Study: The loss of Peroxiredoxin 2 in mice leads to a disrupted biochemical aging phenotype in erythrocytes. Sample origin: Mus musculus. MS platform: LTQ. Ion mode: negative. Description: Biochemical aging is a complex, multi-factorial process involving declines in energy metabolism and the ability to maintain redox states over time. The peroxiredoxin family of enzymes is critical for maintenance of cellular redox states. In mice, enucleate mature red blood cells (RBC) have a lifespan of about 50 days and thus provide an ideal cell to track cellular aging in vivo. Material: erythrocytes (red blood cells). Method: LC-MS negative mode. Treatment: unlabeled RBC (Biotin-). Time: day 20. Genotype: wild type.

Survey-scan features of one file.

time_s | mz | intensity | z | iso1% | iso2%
289 | 594.4 | 1.5e3 | - | - | -
289 | 495.4 | 1.4e3 | - | - | -
289 | 334.6 | 6.9e3 | 1 | 29 | -
289 | 379.9 | 6.5e3 | - | - | -
289 | 443.2 | 3.2e3 | - | - | -
289 | 328.2 | 3.0e3 | - | - | -
289 | 370.9 | 2.8e3 | - | - | -
289 | 642.9 | 2.5e3 | - | - | -
289 | 461.7 | 1.8e3 | - | - | -
289 | 471.2 | 1.7e3 | - | - | -
289 | 446.6 | 1.6e3 | - | - | -
289 | 533.5 | 1.6e3 | - | - | -
289 | 626.6 | 1.6e3 | - | - | -
289 | 323.7 | 1.6e3 | - | - | -
289 | 498.1 | 1.5e3 | - | - | -
289 | 351.9 | 1.4e3 | - | - | -
289 | 541.0 | 1.4e3 | - | - | -
289 | 429.8 | 1.4e3 | - | - | -
290 | 298.4 | 4.5e3 | - | - | -
290 | 329.6 | 2.9e3 | - | - | -
290 | 264.3 | 2.6e3 | - | - | -
290 | 670.7 | 2.0e3 | - | - | -
290 | 606.5 | 1.8e3 | - | - | -
290 | 406.5 | 1.7e3 | - | - | -
290 | 702.2 | 1.7e3 | - | - | -
290 | 485.6 | 1.6e3 | - | - | -
290 | 634.7 | 1.5e3 | - | - | -
290 | 411.4 | 1.5e3 | - | - | -
290 | 370.3 | 1.5e3 | - | - | -
290 | 765.2 | 1.5e3 | - | - | -
290 | 597.7 | 1.5e3 | - | - | -
290 | 337.7 | 1.4e3 | - | - | -
290 | 521.7 | 1.4e3 | - | - | -
290 | 497.3 | 1.4e3 | - | - | -
290 | 299.3 | 1.5e4 | - | - | -
290 | 339.2 | 4.0e3 | - | - | -
290 | 268.5 | 2.9e3 | - | - | -
290 | 308.3 | 2.2e3 | - | - | -
290 | 407.4 | 2.0e3 | - | - | -
290 | 476.4 | 2.0e3 | - | - | -
290 | 736.6 | 1.8e3 | - | - | -
290 | 671.7 | 1.7e3 | - | - | -
290 | 601.7 | 1.6e3 | - | - | -
290 | 423.5 | 1.5e3 | - | - | -
291 | 417.1 | 3.2e3 | - | - | -
291 | 383.2 | 1.7e3 | - | - | -
291 | 448.6 | 1.6e3 | - | - | -
291 | 388.2 | 1.5e3 | - | - | -
291 | 569.8 | 1.5e3 | - | - | -
291 | 266.5 | 7.4e3 | - | - | -
291 | 224.3 | 2.8e3 | - | - | -
291 | 456.3 | 2.2e3 | - | - | -
291 | 413.5 | 2.0e3 | - | - | -
291 | 337.3 | 2.0e3 | - | - | -
291 | 390.2 | 2.0e3 | - | - | -
291 | 350.4 | 1.8e3 | - | - | -
291 | 500.4 | 1.7e3 | - | - | -
291 | 480.4 | 1.6e3 | - | - | -
291 | 420.5 | 1.6e3 | - | - | -
291 | 583.6 | 1.6e3 | - | - | -
291 | 832.6 | 1.4e3 | - | - | -
291 | 345.5 | 1.2e4 | 1 | 25 | -
291 | 344.6 | 1.1e4 | - | - | -
291 | 238.2 | 9.9e3 | - | - | -
291 | 343.4 | 6.2e3 | - | - | -
291 | 372.9 | 5.4e3 | - | - | -
291 | 342.5 | 4.6e3 | - | - | -
291 | 387.2 | 2.8e3 | - | - | -
291 | 303.1 | 2.8e3 | - | - | -
291 | 336.5 | 2.0e3 | - | - | -
291 | 398.0 | 1.8e3 | - | - | -
291 | 380.7 | 1.5e3 | - | - | -
292 | 356.7 | 6.6e3 | 1 | 26 | -
292 | 418.5 | 5.1e3 | - | - | -
292 | 338.5 | 3.5e3 | - | - | -
292 | 392.5 | 3.1e3 | 1 | 35 | -
292 | 371.9 | 2.8e3 | - | - | -
292 | 351.3 | 2.3e3 | - | - | -
292 | 352.4 | 2.0e3 | - | - | -
292 | 445.3 | 2.0e3 | - | - | -
292 | 332.6 | 1.9e3 | - | - | -
292 | 324.4 | 1.9e3 | - | - | -
292 | 517.4 | 1.8e3 | - | - | -
292 | 453.4 | 1.8e3 | - | - | -
292 | 360.2 | 1.5e3 | - | - | -
292 | 522.6 | 1.5e3 | - | - | -
292 | 704.5 | 1.4e3 | 1 | 70 | -
292 | 425.5 | 2.1e3 | - | - | -
292 | 478.5 | 2.0e3 | - | - | -
292 | 413.0 | 2.0e3 | - | - | -
292 | 539.7 | 2.0e3 | - | - | -
292 | 366.4 | 2.0e3 | - | - | -
292 | 590.5 | 1.6e3 | - | - | -
292 | 802.4 | 1.3e3 | - | - | -
293 | 516.2 | 2.9e3 | - | - | -
293 | 389.0 | 1.7e3 | - | - | -
293 | 373.6 | 3.4e3 | - | - | -
293 | 556.1 | 2.2e3 | - | - | -
293 | 362.3 | 2.1e3 | - | - | -
293 | 568.3 | 1.7e3 | - | - | -
